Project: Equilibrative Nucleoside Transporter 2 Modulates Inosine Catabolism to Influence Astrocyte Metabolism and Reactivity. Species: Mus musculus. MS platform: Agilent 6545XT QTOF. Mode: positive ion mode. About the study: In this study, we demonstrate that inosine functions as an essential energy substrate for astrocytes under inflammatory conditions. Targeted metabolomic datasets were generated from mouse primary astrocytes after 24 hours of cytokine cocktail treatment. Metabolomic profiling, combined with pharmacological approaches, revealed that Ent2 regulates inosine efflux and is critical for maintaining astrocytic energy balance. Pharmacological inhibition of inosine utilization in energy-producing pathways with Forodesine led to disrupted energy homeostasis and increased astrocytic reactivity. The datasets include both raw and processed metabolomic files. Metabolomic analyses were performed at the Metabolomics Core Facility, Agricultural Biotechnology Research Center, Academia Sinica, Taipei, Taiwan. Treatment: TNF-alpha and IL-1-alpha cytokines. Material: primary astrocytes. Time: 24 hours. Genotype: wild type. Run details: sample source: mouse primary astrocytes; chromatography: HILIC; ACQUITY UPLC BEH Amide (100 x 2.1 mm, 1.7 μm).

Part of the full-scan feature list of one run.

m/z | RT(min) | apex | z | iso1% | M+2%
148.060 | 4.52 | 4.3e3 | - | - | -
245.954 | 4.52 | 2.7e3 | - | - | -
261.928 | 4.52 | 2.5e3 | - | - | -
223.972 | 4.52 | 1.6e3 | - | - | -
84.081 | 4.54 | 4.5e4 | - | - | -
176.875 | 4.57 | 4.7e3 | - | - | -
160.901 | 4.57 | 3.1e3 | - | - | -
247.912 | 4.62 | 2.1e3 | - | - | -
231.938 | 4.63 | 2.3e3 | - | - | -
156.077 | 4.68 | 5.3e3 | 1 | 6 | -
110.071 | 4.68 | 4.9e3 | - | - | -
98.060 | 4.69 | 3.8e3 | - | - | -
144.065 | 4.69 | 1.8e3 | - | - | -
227.114 | 4.70 | 5.9e3 | 1 | 12 | -
261.144 | 4.76 | 1.8e3 | 1 | 21 | -
176.875 | 4.77 | 4.8e3 | - | - | -
141.138 | 4.81 | 5.6e3 | - | - | -
127.123 | 4.82 | 6.1e3 | - | - | -
139.123 | 4.82 | 2.7e3 | - | - | -
98.975 | 4.82 | 1.5e3 | - | - | -
115.123 | 4.93 | 2.0e3 | - | - | -
98.096 | 4.94 | 6.8e3 | - | - | -
160.901 | 4.97 | 3.8e3 | - | - | -
203.222 | 5.00 | 3.8e3 | 1 | 11 | -
348.070 | 5.01 | 1.9e4 | 1 | 8 | -
136.062 | 5.02 | 8.1e3 | 1 | 6 | -
227.223 | 5.06 | 1.5e4 | - | - | -
146.165 | 5.06 | 8.5e3 | - | - | -
608.087 | 5.09 | 4.3e3 | 1 | 16 | -
646.043 | 5.09 | 3.0e3 | 1 | 17 | -
204.086 | 5.09 | 2.9e3 | - | - | -
664.115 | 5.12 | 1.2e4 | 1 | 15 | 3
215.223 | 5.14 | 3.0e4 | 1 | 8 | -
228.225 | 5.14 | 1.7e3 | - | - | -
158.165 | 5.17 | 8.5e3 | 1 | 11 | -
89.108 | 5.17 | 5.7e3 | - | - | -
160.901 | 5.17 | 3.0e3 | - | - | -
176.875 | 5.18 | 2.9e3 | - | - | -
72.081 | 5.22 | 7.2e3 | - | - | -
489.114 | 5.23 | 4.4e4 | 1 | 8 | 2
